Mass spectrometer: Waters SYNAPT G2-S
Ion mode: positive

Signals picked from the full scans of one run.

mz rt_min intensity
691.4808 0.12 7.3e2
803.6413 0.14 6.6e2
365.1445 0.16 1.2e3
610.5729 0.16 7.9e2
187.0022 0.16 6.2e2
405.3316 0.21 9.1e2
359.2376 0.21 9.1e2
666.6348 0.21 9.0e2
467.3705 0.23 1.1e3
433.3631 0.23 9.9e2
342.2371 0.23 9.8e2
661.4631 0.23 9.6e2
414.4286 0.23 9.1e2
575.4991 0.23 6.5e2
148.0861 0.23 6.4e2
181.0718 0.24 8.0e2
367.1707 0.24 7.6e2
767.3377 0.26 6.3e2
219.0471 0.31 4.2e3
399.1205 0.31 2.4e3
307.0950 0.33 6.4e3
553.9690 0.33 5.0e3
592.1242 0.33 3.5e3
403.9477 0.33 3.4e3
199.9411 0.33 3.1e3
98.9752 0.33 3.1e3
367.9861 0.33 3.0e3
200.9377 0.33 2.7e3
228.9329 0.33 2.6e3
493.8815 0.33 2.2e3
282.9036 0.33 2.1e3
344.8724 0.33 1.8e3
215.0698 0.33 1.8e3
328.8977 0.33 1.6e3
90.9765 0.33 1.5e3
397.9605 0.36 1.4e5
650.8821 0.36 1.5e4
288.2884 0.36 9.8e3
672.8638 0.36 9.0e3
272.0652 0.36 8.9e3
531.8584 0.36 8.7e3
499.8502 0.36 6.3e3
230.8893 0.36 5.7e3
435.9164 0.36 5.4e3
429.2373 0.36 5.4e3
405.9626 0.36 4.9e3
119.0858 0.36 4.0e3
316.3201 0.36 3.7e3
381.9658 0.36 3.1e3
170.9257 0.36 2.8e3
272.2937 0.36 2.8e3
156.8895 0.36 2.7e3
635.7723 0.36 2.7e3
551.9739 0.36 2.6e3
784.7795 0.36 2.5e3
186.8998 0.36 2.3e3
372.8544 0.36 2.1e3
285.1263 0.36 2.1e3
803.7634 0.36 1.9e3
636.8663 0.36 1.9e3
121.0281 0.36 1.8e3
168.9645 0.36 1.8e3
123.0555 0.36 1.8e3
304.2992 0.36 1.7e3
266.9247 0.36 1.7e3
485.8726 0.36 1.7e3
745.7656 0.36 1.5e3
513.9982 0.36 1.4e3
393.3012 0.36 1.3e3
310.3090 0.36 1.2e3
383.9817 0.38 5.4e5
419.9424 0.38 2.4e5
509.8770 0.38 2.2e5
275.9139 0.38 1.3e5
269.0658 0.38 8.3e4
529.9916 0.38 6.7e4
413.2637 0.38 3.9e4
294.0470 0.38 3.9e4
461.8911 0.38 3.7e4
493.9726 0.38 2.5e4
167.9934 0.38 2.5e4
371.9568 0.38 1.8e4
346.9753 0.38 1.8e4
437.1907 0.38 1.7e4
619.8686 0.38 1.6e4
349.9757 0.38 1.6e4
545.8379 0.38 1.4e4
656.8736 0.38 1.4e4
415.9034 0.38 1.4e4
210.0312 0.38 1.3e4
523.8555 0.38 1.3e4
655.8869 0.38 1.3e4
150.0185 0.38 1.2e4
229.9250 0.38 1.2e4
337.9939 0.38 1.1e4
494.9021 0.38 1.0e4
453.1643 0.38 9.7e3
335.9960 0.38 9.6e3
406.9832 0.38 9.6e3
401.8090 0.38 9.5e3
227.9283 0.38 9.1e3
261.9349 0.38 8.8e3
365.1344 0.38 8.8e3
335.1238 0.38 8.7e3
481.9120 0.38 7.7e3
263.0804 0.38 7.7e3
516.8838 0.38 7.6e3
413.9046 0.38 7.4e3
106.0286 0.38 6.9e3
223.0733 0.38 6.9e3
482.0062 0.38 6.9e3
430.3860 0.38 6.8e3
402.3554 0.38 6.7e3
415.2090 0.38 6.5e3
477.8685 0.38 6.4e3
475.8710 0.38 6.2e3
365.9712 0.38 6.1e3
428.3715 0.38 6.0e3
497.8528 0.38 5.7e3
245.9158 0.38 5.5e3
781.7825 0.38 5.5e3
332.3291 0.38 5.5e3
495.8617 0.38 5.3e3
343.0036 0.38 5.0e3
292.9404 0.38 4.9e3
244.2624 0.38 4.8e3
217.9214 0.38 4.7e3
321.3137 0.38 4.4e3
124.0392 0.38 4.4e3
345.0014 0.38 4.2e3
387.8299 0.38 4.1e3
177.0883 0.38 4.1e3
200.9727 0.38 4.0e3
532.9886 0.38 3.9e3
514.9810 0.38 3.8e3
198.9749 0.38 3.8e3
355.8215 0.38 3.7e3
353.8235 0.38 3.7e3
515.9545 0.38 3.7e3
782.7724 0.38 3.4e3
467.9322 0.38 3.4e3
469.3256 0.38 3.3e3
105.0447 0.38 3.3e3
465.9344 0.38 3.1e3
641.8504 0.38 3.1e3
119.0128 0.38 3.0e3
105.0335 0.38 2.8e3
164.1278 0.38 2.8e3
163.0365 0.38 2.8e3
258.0863 0.38 2.6e3
271.1480 0.38 2.6e3
304.2834 0.38 2.4e3
380.2225 0.38 2.2e3
139.0730 0.38 2.2e3
151.0730 0.38 2.1e3
451.9549 0.38 2.1e3
427.9717 0.38 2.1e3
165.0887 0.38 2.0e3
420.9983 0.38 2.0e3
538.9285 0.38 2.0e3
666.5968 0.38 2.0e3
213.0907 0.38 1.9e3
537.9972 0.38 1.9e3
548.9850 0.38 1.9e3
336.3245 0.38 1.9e3
271.1799 0.38 1.8e3
417.9433 0.38 1.8e3
272.0266 0.38 1.8e3
230.9659 0.38 1.8e3
145.0244 0.38 1.8e3
257.1715 0.38 1.8e3
602.8955 0.38 1.8e3
678.8531 0.38 1.7e3
321.0217 0.38 1.7e3
607.8989 0.38 1.6e3
422.2918 0.38 1.6e3
517.9514 0.38 1.6e3
608.8865 0.38 1.5e3
337.2357 0.38 1.5e3
425.2129 0.38 1.5e3
453.3378 0.38 1.4e3
376.3167 0.38 1.4e3
153.0892 0.38 1.3e3
220.8604 0.38 1.2e3
311.2926 0.38 1.2e3
338.3400 0.40 4.2e4
394.9609 0.40 3.0e4
553.8664 0.40 1.8e4
679.7623 0.40 9.7e3
389.0954 0.40 8.9e3
537.9740 0.40 6.8e3
97.9687 0.40 6.1e3
323.2241 0.40 5.5e3
507.8626 0.40 4.5e3
360.3215 0.40 4.3e3
271.2616 0.40 4.2e3
161.0018 0.40 3.9e3
340.3516 0.40 3.1e3
418.8352 0.40 3.1e3
522.0000 0.40 3.0e3
